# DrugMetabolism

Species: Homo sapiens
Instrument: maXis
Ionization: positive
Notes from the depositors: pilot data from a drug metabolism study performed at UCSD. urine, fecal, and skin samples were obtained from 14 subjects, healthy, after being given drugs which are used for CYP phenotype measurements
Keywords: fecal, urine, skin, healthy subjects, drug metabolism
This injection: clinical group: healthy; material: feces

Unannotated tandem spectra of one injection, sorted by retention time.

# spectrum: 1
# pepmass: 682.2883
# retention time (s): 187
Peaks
206.1167 : 32
207.1209 : 4
208.1311 : 35
209.1352 : 6
246.1522 : 5
278.1216 : 12
280.1323 : 7
322.1097 : 11
331.2010 : 100
332.2068 : 34
333.2173 : 35
334.2179 : 11
365.1366 : 4
371.2342 : 7
405.2194 : 16
406.2194 : 6
447.1979 : 7
449.2080 : 18
450.2119 : 5
555.1924 : 6
680.2741 : 5
682.2890 : 14

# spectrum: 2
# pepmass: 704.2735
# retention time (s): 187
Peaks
180.0982 : 9
230.1147 : 12
304.1749 : 8
305.1810 : 10
353.1853 : 100
354.1900 : 16
355.1929 : 29
379.1397 : 10
379.1826 : 9
381.2168 : 12
391.2381 : 10
425.1916 : 19
509.2043 : 12
514.5474 : 12
535.1223 : 12
615.0518 : 9
644.0161 : 55
645.0097 : 27
650.6752 : 9
657.1450 : 9
667.0482 : 9
702.2424 : 13

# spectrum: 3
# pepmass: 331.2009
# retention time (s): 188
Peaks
84.0755 : 6
93.0725 : 4
124.0692 : 10
135.1189 : 5
148.1079 : 9
149.0559 : 31
150.0589 : 5
166.1181 : 4
169.0169 : 7
177.0051 : 4
192.1038 : 9
199.1424 : 5
206.1176 : 58
207.1233 : 22
208.1323 : 100
209.1292 : 9
216.1444 : 6
226.1503 : 7
266.1103 : 5
311.1071 : 5
321.0287 : 7
331.2003 : 35

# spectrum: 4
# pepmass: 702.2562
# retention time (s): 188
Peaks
83.0602 : 8
165.0508 : 7
210.1042 : 8
211.1130 : 6
216.1276 : 8
217.0728 : 6
267.1341 : 6
331.1998 : 11
337.1117 : 8
337.1402 : 6
353.1852 : 100
354.1862 : 17
355.2005 : 26
372.0586 : 8
379.2051 : 12
414.1673 : 7
425.1860 : 16
426.1868 : 8
469.1845 : 12
644.0090 : 39
645.0511 : 7
702.2511 : 12

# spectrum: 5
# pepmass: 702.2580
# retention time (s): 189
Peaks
230.1135 : 7
298.1146 : 7
353.1829 : 100
354.1833 : 23
355.1940 : 18
379.1962 : 21
412.2738 : 7
421.2397 : 7
425.1887 : 55
426.1854 : 34
427.1905 : 9
444.1732 : 7
469.1761 : 9
485.2785 : 6
598.9317 : 15
614.7167 : 7
635.6841 : 6
644.0118 : 62
644.9877 : 8
658.2697 : 46
700.2653 : 9
702.2596 : 52

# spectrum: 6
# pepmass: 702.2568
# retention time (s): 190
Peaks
178.0696 : 10
180.1001 : 17
234.0916 : 12
262.1673 : 12
278.1347 : 10
351.1738 : 10
353.1829 : 100
354.1792 : 31
355.2023 : 17
372.0602 : 12
379.1982 : 17
425.1859 : 61
427.1975 : 15
544.1639 : 10
600.2505 : 10
640.9474 : 10
644.0179 : 58
645.0034 : 12
658.2558 : 13
658.2781 : 10
700.2333 : 11
702.2507 : 33

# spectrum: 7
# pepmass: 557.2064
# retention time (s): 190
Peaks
125.0646 : 10
150.0924 : 8
180.0919 : 12
208.1309 : 100
209.1439 : 8
234.0792 : 9
242.1244 : 9
244.1445 : 8
263.0792 : 10
324.1161 : 20
325.1212 : 14
326.1299 : 9
345.1763 : 8
346.1158 : 20
396.7162 : 8
400.1299 : 8
495.2063 : 11
511.3040 : 15
514.5339 : 9
532.2880 : 10
547.7361 : 9
555.2853 : 8

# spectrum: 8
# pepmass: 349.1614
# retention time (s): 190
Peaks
124.0754 : 8
126.0881 : 7
141.1100 : 6
144.0111 : 6
172.1119 : 8
180.9777 : 7
202.0977 : 7
216.1214 : 5
233.0799 : 7
254.0487 : 9
259.1479 : 5
267.1241 : 7
279.1870 : 8
282.0493 : 8
291.0827 : 8
292.1600 : 9
303.0932 : 7
324.2179 : 6
334.1953 : 7
347.0233 : 6
347.1317 : 6
349.1604 : 100

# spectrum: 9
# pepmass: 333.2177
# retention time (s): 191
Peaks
126.0851 : 9
139.0312 : 9
148.1153 : 8
149.0556 : 45
150.0635 : 10
166.0842 : 10
169.1050 : 9
190.9036 : 8
206.1192 : 14
208.1321 : 100
209.1374 : 15
218.1414 : 9
219.1557 : 7
220.1419 : 8
227.1073 : 8
251.0952 : 12
279.2085 : 8
308.9198 : 9
328.9707 : 8
331.1212 : 11
331.1999 : 17
333.2155 : 12

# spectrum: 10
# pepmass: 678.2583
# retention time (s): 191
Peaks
180.0983 : 7
206.1141 : 22
207.1202 : 8
208.1310 : 58
209.1383 : 7
246.1451 : 16
278.1207 : 25
280.1311 : 8
303.1699 : 8
322.1099 : 63
329.1873 : 7
331.2024 : 100
332.2030 : 17
333.2161 : 73
334.2225 : 7
365.1431 : 14
404.2108 : 8
405.2182 : 16
447.1921 : 16
449.2086 : 7
489.7014 : 6
555.1785 : 20

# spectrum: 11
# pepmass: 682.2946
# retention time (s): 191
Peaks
206.1146 : 6
207.1230 : 4
208.1324 : 62
209.1329 : 10
278.1201 : 6
280.1357 : 4
281.1385 : 4
322.1096 : 12
331.2017 : 32
333.2179 : 100
334.2167 : 22
335.2245 : 4
337.1280 : 4
365.1335 : 8
403.2049 : 4
405.2271 : 6
406.2226 : 5
447.1966 : 4
449.2109 : 5
555.1873 : 4
679.3704 : 4
680.2701 : 6

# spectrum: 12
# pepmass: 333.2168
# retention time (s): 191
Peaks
136.0370 : 7
137.0558 : 15
148.1099 : 12
149.0566 : 69
187.1169 : 8
191.0276 : 7
206.1211 : 20
208.1332 : 100
209.1380 : 22
257.0955 : 9
258.1157 : 7
258.7274 : 9
269.1315 : 7
277.0761 : 8
290.9816 : 8
309.1727 : 9
311.3653 : 11
313.0633 : 8
321.1791 : 10
331.1092 : 7
331.1936 : 12
333.2126 : 10

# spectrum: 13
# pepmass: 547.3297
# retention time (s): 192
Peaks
124.0708 : 6
203.1152 : 7
225.1384 : 9
233.0763 : 8
235.1286 : 6
271.1358 : 9
297.1602 : 11
298.1646 : 29
299.1566 : 7
304.1786 : 7
337.1047 : 42
352.0937 : 7
422.2469 : 28
423.2565 : 6
424.1928 : 7
424.9604 : 8
469.2731 : 7
480.1786 : 7
485.2314 : 7
514.7732 : 7
545.3145 : 32
547.3282 : 100

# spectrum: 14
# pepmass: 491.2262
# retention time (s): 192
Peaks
89.0503 : 10
133.0848 : 12
147.1123 : 8
161.1341 : 9
186.1060 : 9
279.1240 : 10
287.1462 : 8
296.0899 : 9
344.1748 : 8
364.1075 : 9
365.1743 : 8
366.1432 : 100
367.1458 : 16
377.0797 : 14
404.2319 : 9
413.3331 : 13
423.3733 : 8
470.2710 : 13
488.3227 : 9
489.1854 : 16
489.2448 : 8
491.2331 : 15

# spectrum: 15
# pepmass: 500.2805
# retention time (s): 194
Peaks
138.0382 : 5
204.1459 : 5
206.1147 : 4
210.0685 : 6
215.0340 : 4
235.1670 : 4
251.1622 : 6
268.1507 : 4
303.1669 : 8
313.1527 : 5
329.1894 : 7
377.1516 : 5
380.1776 : 5
380.3312 : 30
423.2039 : 5
425.0258 : 6
427.6738 : 5
435.1531 : 5
480.1470 : 5
480.2474 : 6
497.2383 : 10
500.2811 : 100

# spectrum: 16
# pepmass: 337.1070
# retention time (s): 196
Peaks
118.0662 : 1
131.0869 : 1
134.0958 : 1
137.0577 : 1
147.0758 : 1
163.0683 : 1
166.0785 : 1
180.1044 : 2
211.1540 : 1
220.9579 : 1
275.1792 : 1
297.7104 : 1
302.0518 : 2
306.3034 : 1
311.0264 : 1
314.0185 : 1
320.1189 : 1
322.1644 : 1
334.0571 : 1
335.1824 : 14
335.2117 : 6
337.1052 : 100

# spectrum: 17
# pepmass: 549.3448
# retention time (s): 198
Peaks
207.1463 : 4
233.0773 : 9
299.1732 : 14
301.1947 : 10
314.1247 : 4
337.1044 : 37
389.1420 : 5
403.1901 : 5
408.2069 : 6
423.2633 : 7
424.2568 : 15
426.2818 : 33
427.2720 : 10
435.1960 : 5
437.3610 : 7
450.6737 : 4
459.3177 : 5
493.2725 : 4
547.2958 : 11
547.3205 : 14
547.3463 : 12
549.3428 : 100

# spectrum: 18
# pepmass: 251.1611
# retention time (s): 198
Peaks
97.0419 : 4
161.0924 : 7
180.0069 : 5
181.0849 : 5
192.1402 : 6
233.1505 : 6
247.0839 : 5
251.1607 : 100

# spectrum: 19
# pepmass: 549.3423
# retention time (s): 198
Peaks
180.1021 : 7
296.2535 : 4
299.1749 : 16
300.1907 : 7
301.1939 : 7
302.2092 : 5
337.1037 : 31
338.1095 : 7
369.6908 : 4
385.1891 : 4
424.2540 : 18
425.2305 : 4
426.2727 : 7
427.2674 : 4
444.7702 : 4
445.0519 : 4
450.1587 : 4
499.4287 : 4
514.2330 : 4
519.2955 : 5
547.3228 : 16
549.3427 : 100

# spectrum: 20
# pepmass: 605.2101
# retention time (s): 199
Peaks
166.0830 : 11
171.0421 : 8
232.1642 : 8
261.1063 : 9
291.1708 : 16
292.1924 : 7
296.1130 : 8
298.1101 : 7
303.1694 : 22
315.0512 : 13
316.0569 : 21
324.1347 : 7
337.0966 : 10
337.1297 : 9
365.1341 : 40
370.0683 : 7
480.1300 : 100
481.1356 : 52
482.1292 : 9
501.0144 : 7
558.1752 : 8
605.2072 : 14

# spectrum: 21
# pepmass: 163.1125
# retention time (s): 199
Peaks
105.0289 : 100
117.0537 : 10
127.0864 : 15
128.0211 : 11
137.0547 : 9
140.0564 : 30
141.0574 : 19
145.1045 : 8
149.0627 : 26
161.0843 : 11

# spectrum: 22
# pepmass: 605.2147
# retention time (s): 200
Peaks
111.0510 : 8
166.0824 : 15
180.0999 : 25
261.1017 : 10
291.1710 : 16
303.1688 : 28
305.1874 : 13
315.0502 : 22
317.0487 : 9
320.1071 : 8
365.1367 : 58
366.1326 : 9
385.2037 : 8
438.2499 : 8
455.2329 : 8
479.2486 : 9
480.1262 : 100
481.1374 : 21
491.8579 : 8
516.7102 : 8
567.2713 : 8
589.1943 : 8

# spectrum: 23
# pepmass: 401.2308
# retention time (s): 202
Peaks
124.0766 : 6
148.1074 : 19
166.0838 : 45
180.1010 : 100
181.1035 : 7
209.1284 : 11
254.1539 : 28
256.1494 : 5
276.1447 : 54
291.1708 : 19
292.1712 : 8
303.1689 : 76
304.1729 : 18
329.1846 : 6
338.6895 : 15
339.1883 : 7
342.1897 : 8
374.2068 : 32
375.2102 : 11
386.2040 : 7
387.2155 : 34
388.2248 : 11

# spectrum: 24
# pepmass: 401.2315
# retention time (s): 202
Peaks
124.0738 : 9
126.0903 : 5
148.1096 : 16
166.0830 : 58
168.0986 : 8
180.0992 : 87
181.1016 : 15
209.1250 : 7
232.1623 : 8
254.1537 : 12
276.1456 : 61
277.1527 : 6
291.1686 : 34
303.1698 : 100
304.1750 : 15
338.6902 : 18
339.1890 : 5
339.7003 : 8
340.2031 : 7
374.2085 : 31
387.2169 : 35
388.2220 : 11

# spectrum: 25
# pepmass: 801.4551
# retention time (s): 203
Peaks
180.0984 : 36
181.1029 : 6
209.1251 : 18
291.1758 : 9
292.1733 : 7
303.1676 : 86
304.1723 : 17
305.1877 : 11
353.2383 : 7
374.2082 : 24
387.2170 : 45
388.2198 : 26
495.2571 : 6
499.2928 : 61
500.3082 : 13
501.3153 : 6
511.2900 : 100
512.2969 : 34
513.3069 : 20
593.3427 : 6
676.3700 : 19
801.4566 : 19

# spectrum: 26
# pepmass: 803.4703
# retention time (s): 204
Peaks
148.1110 : 13
180.1001 : 69
181.1026 : 11
209.1266 : 9
303.1704 : 100
304.1736 : 15
305.1839 : 9
374.2130 : 18
375.2118 : 12
387.2139 : 40
388.2162 : 13
499.2940 : 52
500.2984 : 25
501.3111 : 19
502.3243 : 9
511.2943 : 87
512.3000 : 35
513.3064 : 82
514.3117 : 19
678.4011 : 7
801.4600 : 18
803.4695 : 26

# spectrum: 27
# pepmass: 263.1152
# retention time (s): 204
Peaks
261.1073 : 100
263.1121 : 33

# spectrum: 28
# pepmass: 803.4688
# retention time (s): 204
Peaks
81.0284 : 8
180.1006 : 67
275.1646 : 8
301.1624 : 8
303.1712 : 66
304.1733 : 14
305.1850 : 23
347.1693 : 8
374.2142 : 15
387.2168 : 8
388.2173 : 13
499.2921 : 53
500.2874 : 18
501.3029 : 22
511.2905 : 100
512.2999 : 24
513.3048 : 84
514.2960 : 8
595.3762 : 9
800.3002 : 11
801.4429 : 9
803.4692 : 29

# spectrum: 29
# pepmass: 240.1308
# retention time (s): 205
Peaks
105.0291 : 15
117.0866 : 14
163.0729 : 100
164.0769 : 8

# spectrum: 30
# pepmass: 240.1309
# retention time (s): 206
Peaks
105.0294 : 27
117.0880 : 12
163.0730 : 100
164.0771 : 11

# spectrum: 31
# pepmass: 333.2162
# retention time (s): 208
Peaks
84.0339 : 11
126.0863 : 19
135.0900 : 11
148.1096 : 22
149.0565 : 32
150.0599 : 8
171.0269 : 8
171.1275 : 8
188.1072 : 12
190.1204 : 20
191.1314 : 8
206.1124 : 16
208.0892 : 10
208.1318 : 100
209.1324 : 37
210.1415 : 26
273.1772 : 14
302.0708 : 11
315.2149 : 19
317.2125 : 9
331.1721 : 12
333.2142 : 45

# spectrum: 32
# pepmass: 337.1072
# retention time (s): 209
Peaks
126.0717 : 2
150.1226 : 6
192.1364 : 6
210.1469 : 41
211.1509 : 4
212.1450 : 1
260.1183 : 1
275.2099 : 7
276.2136 : 3
317.2181 : 2
335.1921 : 2
335.2332 : 13
337.1049 : 100

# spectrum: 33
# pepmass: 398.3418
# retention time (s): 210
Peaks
135.1110 : 8
150.9962 : 8
160.9921 : 6
180.1018 : 10
207.1343 : 7
245.1594 : 6
254.8983 : 7
264.1411 : 7
289.1674 : 10
307.0614 : 8
324.9831 : 8
335.7007 : 8
337.1158 : 7
337.8127 : 8
347.1263 : 7
348.1290 : 7
361.2515 : 6
369.1740 : 7
375.9697 : 8
379.2237 : 8
396.2841 : 9
398.3455 : 100

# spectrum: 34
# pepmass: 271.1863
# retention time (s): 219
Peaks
79.0475 : 4
135.0453 : 2
169.0688 : 3
200.0646 : 3
201.0515 : 3
208.9363 : 2
215.1123 : 2
230.1205 : 2
244.1070 : 2
249.1192 : 3
255.1597 : 3
261.1009 : 2
269.2125 : 3
271.1883 : 100

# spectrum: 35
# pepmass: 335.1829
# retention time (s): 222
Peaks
116.0574 : 4
147.1134 : 4
178.0571 : 4
180.0983 : 11
192.1007 : 3
206.0560 : 4
224.0560 : 3
236.9380 : 4
252.0333 : 3
260.9542 : 4
279.2164 : 7
293.1023 : 4
301.1720 : 4
307.2290 : 3
316.1465 : 5
316.6575 : 5
317.1660 : 4
317.2059 : 5
320.1845 : 3
333.1985 : 5
333.2621 : 8
335.1844 : 100

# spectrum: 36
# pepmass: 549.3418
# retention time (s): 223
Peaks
119.0862 : 5
132.0792 : 6
134.0926 : 8
180.1004 : 100
181.1034 : 15
227.1251 : 8
233.0798 : 9
245.1669 : 6
255.1509 : 8
257.1626 : 59
258.1671 : 13
305.1856 : 34
306.1930 : 15
337.1025 : 15
338.1026 : 7
393.2365 : 6
424.2607 : 9
431.5117 : 5
514.2188 : 5
546.3737 : 5
547.2985 : 6
547.3531 : 11

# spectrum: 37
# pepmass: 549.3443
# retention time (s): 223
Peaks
132.0768 : 12
180.0988 : 100
180.1295 : 7
181.0956 : 12
211.0093 : 7
257.1256 : 7
257.1632 : 82
258.1693 : 7
305.1870 : 16
308.1306 : 10
313.2000 : 7
337.1061 : 21
338.2633 : 6
422.1830 : 6
424.2592 : 8
444.2190 : 6
507.2522 : 6
509.2158 : 6
514.2915 : 8
546.3502 : 8
547.3594 : 22
549.3411 : 28

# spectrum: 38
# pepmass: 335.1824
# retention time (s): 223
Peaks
124.0699 : 6
149.0549 : 15
150.0622 : 25
165.0540 : 8
180.1030 : 18
193.1231 : 6
201.0520 : 8
213.1222 : 6
223.0409 : 6
266.0615 : 10
266.9794 : 6
268.9526 : 7
270.1313 : 8
270.2072 : 7
271.2034 : 6
274.1457 : 8
301.2239 : 7
304.1781 : 6
315.2267 : 7
325.1258 : 6
333.2045 : 14
335.1825 : 100

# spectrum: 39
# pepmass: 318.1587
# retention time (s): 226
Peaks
126.0872 : 10
135.1085 : 4
149.0563 : 7
150.0597 : 7
180.0730 : 4
180.0999 : 100
181.1023 : 8
182.1068 : 3
201.0658 : 4
205.0360 : 3
206.0495 : 8
224.0571 : 13
242.0678 : 10
243.0754 : 4
258.0687 : 3
303.1703 : 7
304.1766 : 4
305.1886 : 4
306.1813 : 4
307.7025 : 3
309.1550 : 4
316.3225 : 3

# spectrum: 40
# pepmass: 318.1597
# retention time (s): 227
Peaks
85.0954 : 6
126.0622 : 3
134.0966 : 3
137.0951 : 3
143.1052 : 4
150.0543 : 6
177.0394 : 4
180.1001 : 100
181.1039 : 8
182.1169 : 5
186.0363 : 4
206.0526 : 12
210.0337 : 4
224.0080 : 5
224.0576 : 18
242.0722 : 18
256.2709 : 4
293.1750 : 5
299.1008 : 3
303.1605 : 6
305.2114 : 5
306.6657 : 4

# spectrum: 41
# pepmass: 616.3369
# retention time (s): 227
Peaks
148.0701 : 4
180.1001 : 37
181.1036 : 4
202.0825 : 31
203.0846 : 3
305.1850 : 16
313.1546 : 15
315.1678 : 100
316.1714 : 12
325.1585 : 7
327.1693 : 31
328.1716 : 5
349.1392 : 4
367.1541 : 6
456.2182 : 4
510.2208 : 5

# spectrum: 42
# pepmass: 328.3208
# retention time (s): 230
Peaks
95.0801 : 8
109.0966 : 6
126.0952 : 6
130.0509 : 5
135.0757 : 6
149.1290 : 6
171.0994 : 6
175.0375 : 5
188.1504 : 6
215.0768 : 10
237.1442 : 6
255.2182 : 5
265.2114 : 19
269.1315 : 10
293.2056 : 12
303.1154 : 5
305.6957 : 6
309.2098 : 5
311.2170 : 7
312.1212 : 6
326.2028 : 5
328.3211 : 100

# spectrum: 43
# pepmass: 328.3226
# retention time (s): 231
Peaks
99.0747 : 6
149.0937 : 7
176.0945 : 7
179.1384 : 7
219.2054 : 6
228.1742 : 7
237.0634 : 6
237.0848 : 7
248.0946 : 8
250.1859 : 6
253.0556 : 5
265.2217 : 10
268.1189 : 8
269.1048 : 9
269.1373 : 22
275.1141 : 5
309.2095 : 7
309.2639 : 5
311.2278 : 7
317.1568 : 5
319.9359 : 7
328.3211 : 100

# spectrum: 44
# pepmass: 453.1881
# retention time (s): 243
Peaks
119.0593 : 11
135.0764 : 8
157.1188 : 10
171.1200 : 7
184.0746 : 8
209.1243 : 7
233.1517 : 8
245.2122 : 7
264.1936 : 8
265.1066 : 7
318.7604 : 8
369.1909 : 11
371.2194 : 10
390.1794 : 9
395.2525 : 8
407.2950 : 8
408.7143 : 10
415.2881 : 34
432.2656 : 11
451.2620 : 8
451.3359 : 17
453.1877 : 100

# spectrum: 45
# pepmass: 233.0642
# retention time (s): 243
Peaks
132.9109 : 52
147.9457 : 100
158.1203 : 52
168.9389 : 73
190.1062 : 49
211.9814 : 55

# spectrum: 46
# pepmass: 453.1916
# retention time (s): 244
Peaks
95.0828 : 11
129.0852 : 8
139.0609 : 9
189.1622 : 10
214.0333 : 8
215.1120 : 10
220.1396 : 8
231.1371 : 14
320.2627 : 9
321.2541 : 11
333.2605 : 11
337.0952 : 13
343.0596 : 9
345.2346 : 10
354.9385 : 8
356.0991 : 8
363.2675 : 8
365.0479 : 12
398.3110 : 11
415.2886 : 12
433.3036 : 9
453.1883 : 100

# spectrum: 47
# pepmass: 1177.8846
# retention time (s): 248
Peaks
339.2679 : 5
357.2794 : 100
358.2825 : 24
359.2849 : 3
375.2892 : 23
376.2935 : 5
767.5795 : 6
785.5930 : 93
786.5962 : 50
787.5975 : 13

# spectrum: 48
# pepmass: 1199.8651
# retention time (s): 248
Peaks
413.2650 : 4
415.2820 : 100
416.2852 : 26
417.2880 : 3
433.2918 : 16
434.2961 : 4
807.5742 : 75
808.5768 : 39
809.5773 : 11

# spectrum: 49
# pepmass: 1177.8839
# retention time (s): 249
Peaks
339.2672 : 7
357.2784 : 97
358.2806 : 23
359.2885 : 5
373.2772 : 4
375.2882 : 24
376.2972 : 7
393.3021 : 3
767.5739 : 7
768.5853 : 4
783.5706 : 11
784.5778 : 4
785.5923 : 100
786.5962 : 54
787.5989 : 15

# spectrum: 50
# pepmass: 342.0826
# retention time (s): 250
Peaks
105.0292 : 79
149.0565 : 100
150.0600 : 14
163.0694 : 4
182.9722 : 5
200.9778 : 5
212.9823 : 6
220.9928 : 4
238.9989 : 17
240.0064 : 3
265.0129 : 14
267.0108 : 3
281.0257 : 3
283.0254 : 97
284.0304 : 13
285.0360 : 5
340.1130 : 7
342.0830 : 17

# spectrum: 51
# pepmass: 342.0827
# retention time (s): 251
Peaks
104.9855 : 4
105.0295 : 79
149.0566 : 100
150.0612 : 6
163.0728 : 10
182.9718 : 9
208.1185 : 3
212.9821 : 10
220.9932 : 3
237.0039 : 4
239.0015 : 21
257.0115 : 3
265.0137 : 13
281.0330 : 9
282.0296 : 4
283.0258 : 94
284.0271 : 16
285.0276 : 9
318.0334 : 4
340.1154 : 11
340.2535 : 8
342.0823 : 18

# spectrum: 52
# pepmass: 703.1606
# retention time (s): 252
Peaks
315.1237 : 4
389.0437 : 12
389.1928 : 3
391.0452 : 9
407.0569 : 100
408.0614 : 26
409.0529 : 13
410.0502 : 4
492.2610 : 4
547.2697 : 3
575.2802 : 4
685.3450 : 3
703.1588 : 4

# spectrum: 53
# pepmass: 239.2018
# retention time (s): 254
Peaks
98.0959 : 6
99.0810 : 5
163.0735 : 12
178.9927 : 5
230.0296 : 5
233.0324 : 4
237.1805 : 4
239.1996 : 100

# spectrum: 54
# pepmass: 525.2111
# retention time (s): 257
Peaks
169.0994 : 11
181.0836 : 7
189.0086 : 7
213.1596 : 8
238.1180 : 9
246.0523 : 11
286.1945 : 7
292.2021 : 9
305.0906 : 12
333.1854 : 10
338.2050 : 8
357.2401 : 9
379.2459 : 8
395.3399 : 9
416.9680 : 7
425.7236 : 7
428.3526 : 9
445.3648 : 12
491.7722 : 10
506.7468 : 9
507.3635 : 16
525.2089 : 100

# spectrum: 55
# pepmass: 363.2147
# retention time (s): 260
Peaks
79.0491 : 12
86.0955 : 22
132.9636 : 9
151.1650 : 16
195.9535 : 14
211.0065 : 12
225.0113 : 17
245.1493 : 12
249.0654 : 12
327.1675 : 14
351.1872 : 13
361.2499 : 12
363.2162 : 100

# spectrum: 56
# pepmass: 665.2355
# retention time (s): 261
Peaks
138.0508 : 7
177.1086 : 8
323.1835 : 9
337.1052 : 100
338.1079 : 18
338.2412 : 7
351.1161 : 90
366.0371 : 8
388.2582 : 8
442.2102 : 7
471.1102 : 9
474.4750 : 8
479.7065 : 8
572.9654 : 10
592.2613 : 7
601.0280 : 10
625.9749 : 8
627.9324 : 8
660.3716 : 9
662.3882 : 7
662.4300 : 10
663.4390 : 18

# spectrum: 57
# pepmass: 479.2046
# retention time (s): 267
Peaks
80.9433 : 5
165.0899 : 9
167.0684 : 5
180.1022 : 5
193.1537 : 5
235.1280 : 7
239.1636 : 6
241.9991 : 5
243.0836 : 5
303.2463 : 5
319.1516 : 6
339.3004 : 7
366.4493 : 6
368.1479 : 5
383.3459 : 6
390.2925 : 5
399.1329 : 7
435.2649 : 5
461.3516 : 5
476.2990 : 6
477.2834 : 14
479.2022 : 100

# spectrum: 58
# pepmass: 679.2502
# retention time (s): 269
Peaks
337.1048 : 100
338.1077 : 25
365.1360 : 62
366.1384 : 15

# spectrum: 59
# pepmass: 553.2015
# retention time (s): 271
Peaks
97.0958 : 5
129.0546 : 5
134.0896 : 5
149.0539 : 12
185.0803 : 5
224.0343 : 4
315.0799 : 4
333.0974 : 5
476.8161 : 4
499.2617 : 4
511.3058 : 5
535.4094 : 5
539.2734 : 6
550.3237 : 7
550.5595 : 6
550.6863 : 5
550.9943 : 5
551.1979 : 4
551.3354 : 6
551.5786 : 9
551.6548 : 8
553.2065 : 100

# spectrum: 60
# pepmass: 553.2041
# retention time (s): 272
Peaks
83.0437 : 4
166.0863 : 6
177.1116 : 8
179.0703 : 4
188.1043 : 4
272.2420 : 4
275.2037 : 4
309.1742 : 4
333.0982 : 10
355.2112 : 4
388.3014 : 7
431.1641 : 12
445.2908 : 5
449.3000 : 6
512.9802 : 4
523.6891 : 4
536.6683 : 6
544.3296 : 4
551.2114 : 4
551.3148 : 23
551.6617 : 13
553.2002 : 100
